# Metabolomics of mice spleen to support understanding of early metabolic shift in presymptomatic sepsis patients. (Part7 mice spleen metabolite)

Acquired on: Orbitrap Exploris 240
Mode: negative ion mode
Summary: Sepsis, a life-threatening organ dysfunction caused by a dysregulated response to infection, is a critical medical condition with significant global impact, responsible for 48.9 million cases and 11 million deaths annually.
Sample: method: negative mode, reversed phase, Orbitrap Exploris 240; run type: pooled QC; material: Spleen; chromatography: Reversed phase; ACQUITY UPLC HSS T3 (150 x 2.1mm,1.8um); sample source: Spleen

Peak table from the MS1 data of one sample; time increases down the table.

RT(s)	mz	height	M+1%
555	520.162	8.7e4	-
555	699.962	7.6e4	-
555	490.133	6.6e4	-
555	470.074	6.5e4	-
556	408.101	4.1e5	17
556	421.079	2.1e5	-
556	709.991	1.6e5	33
556	418.130	1.2e5	-
556	373.204	1.2e5	-
556	480.103	1.1e5	-
556	431.107	9.5e4	-
556	510.133	8.5e4	-
556	402.066	6.2e4	-
556	564.060	6.2e4	-
556	434.049	6.1e4	-
556	476.089	5.5e4	-
557	423.075	8.0e4	-
557	436.046	7.2e4	-
557	219.951	9.8e4	-
559	250.145	8.1e4	-
559	371.292	7.1e4	-
561	485.279	4.7e5	23
565	361.167	7.7e4	-
566	529.306	2.8e5	33
567	223.902	1.3e5	-
567	393.172	3.1e5	24
567	482.166	1.7e5	29
567	492.195	1.4e5	34
567	471.115	1.2e5	-
567	461.159	1.2e5	-
567	410.162	1.1e5	-
567	539.102	9.8e4	-
567	529.147	6.3e4	-
567	505.173	5.5e4	-
568	675.078	7.2e4	-
568	607.090	7.2e4	-
570	573.332	1.9e5	30
572	102.934	1.0e5	-
572	617.358	1.3e5	-
572	219.951	9.7e4	-
574	219.951	1.1e5	-
575	661.384	7.3e4	-
575	666.060	7.0e4	-
578	219.951	9.6e4	-
584	223.902	1.3e5	-
585	462.878	9.1e4	-
586	174.926	5.6e4	-
590	223.899	9.1e4	-
590	102.934	7.1e4	-
592	219.951	9.5e4	-
594	384.861	6.8e4	-
599	606.039	4.1e5	41
599	596.010	2.0e5	46
601	219.951	9.3e4	-
601	588.331	2.2e5	42
602	407.187	1.2e5	22
602	564.331	1.2e5	34
603	475.175	5.7e4	-
603	328.098	3.3e5	21
603	341.076	1.1e5	-
603	390.098	7.8e4	-
603	485.131	5.7e4	-
604	102.934	8.5e4	-
605	223.901	1.3e5	-
606	200.859	1.1e5	-
615	175.962	5.8e4	-
615	381.232	4.4e5	19
615	219.951	1.1e5	-
617	223.901	1.2e5	-
621	102.934	8.2e4	-
623	223.901	1.2e5	-
628	425.258	2.8e5	22
632	219.952	9.2e4	-
636	469.284	1.6e5	27
638	102.934	8.7e4	-
638	610.810	5.8e4	-
642	219.951	1.1e5	-
643	223.902	1.3e5	-
643	513.311	1.1e5	27
648	321.211	9.9e4	-
648	190.934	6.6e4	-
650	557.337	7.0e4	-
654	223.902	1.2e5	-
657	223.901	1.3e5	-
658	601.364	5.6e4	-
660	219.951	1.1e5	-
662	223.901	1.3e5	-
665	327.831	5.6e4	-
667	102.934	7.6e4	-
668	223.901	1.4e5	-
668	219.951	1.0e5	-
671	524.775	5.6e4	-
673	738.767	5.7e4	-
677	219.951	1.2e5	-
685	102.934	8.2e4	-
686	101.934	2.8e5	-
686	200.859	1.2e5	-
686	165.894	5.8e4	-
694	102.934	7.7e4	-
696	201.867	6.1e4	-
698	223.902	1.3e5	-
698	175.962	6.1e4	-
705	670.029	7.2e4	52
706	680.058	1.1e5	57
706	259.872	5.8e4	-
708	223.901	1.3e5	-
719	102.934	7.2e4	-
720	223.901	1.2e5	-
723	462.878	8.5e4	-
725	219.951	1.1e5	-
725	83.931	8.3e4	-
726	119.908	2.7e5	-
726	200.859	1.2e5	-
726	183.856	9.7e4	-
734	747.691	5.9e4	-
737	219.951	9.5e4	-
741	175.961	5.9e4	-
745	223.902	1.2e5	-
750	219.951	1.3e5	-
758	102.934	8.6e4	-
765	223.902	1.2e5	-
772	175.961	6.1e4	-
774	219.951	1.2e5	-
776	123.902	2.5e5	-
776	201.867	5.7e4	-
776	162.934	5.7e4	-
780	223.901	1.2e5	-
781	454.135	1.4e5	25
781	464.164	1.2e5	-
781	474.192	7.0e4	-
784	223.902	1.4e5	-
788	175.962	5.6e4	-
789	219.951	1.1e5	-
789	102.934	7.7e4	-
795	223.901	1.2e5	-
796	259.872	5.5e4	-
801	223.901	1.3e5	-
807	119.908	2.4e5	-
807	200.859	1.7e5	-
807	235.827	6.5e4	-
811	197.902	6.2e4	-
814	102.934	8.2e4	-
837	142.929	7.1e4	-
837	225.799	5.5e4	-
843	353.849	7.5e4	-
847	199.851	5.5e4	-
847	223.902	1.5e5	-
854	102.934	8.2e4	-
860	223.901	1.4e5	-
862	212.921	6.1e4	-
865	223.901	1.2e5	-
865	487.170	6.0e4	-
866	383.190	2.1e5	29
866	450.184	1.4e5	-
866	444.106	8.2e4	-
866	446.103	7.2e4	-
866	712.458	6.2e4	-
866	425.170	3.1e5	27
866	464.164	2.3e5	24
866	460.213	1.8e5	32
866	402.163	1.7e5	31
866	454.135	1.7e5	-
866	200.859	1.7e5	-
866	456.132	8.9e4	-
866	470.198	8.1e4	39
866	136.892	6.1e4	-
866	473.191	6.1e4	-
866	440.155	6.0e4	-
867	474.193	3.7e5	23
867	462.878	6.9e4	-
868	445.239	6.0e4	-
869	304.915	7.1e4	-
869	633.167	5.8e4	-
875	219.951	1.3e5	-
876	241.914	1.1e5	-
878	223.902	1.3e5	-
889	223.901	1.1e5	-
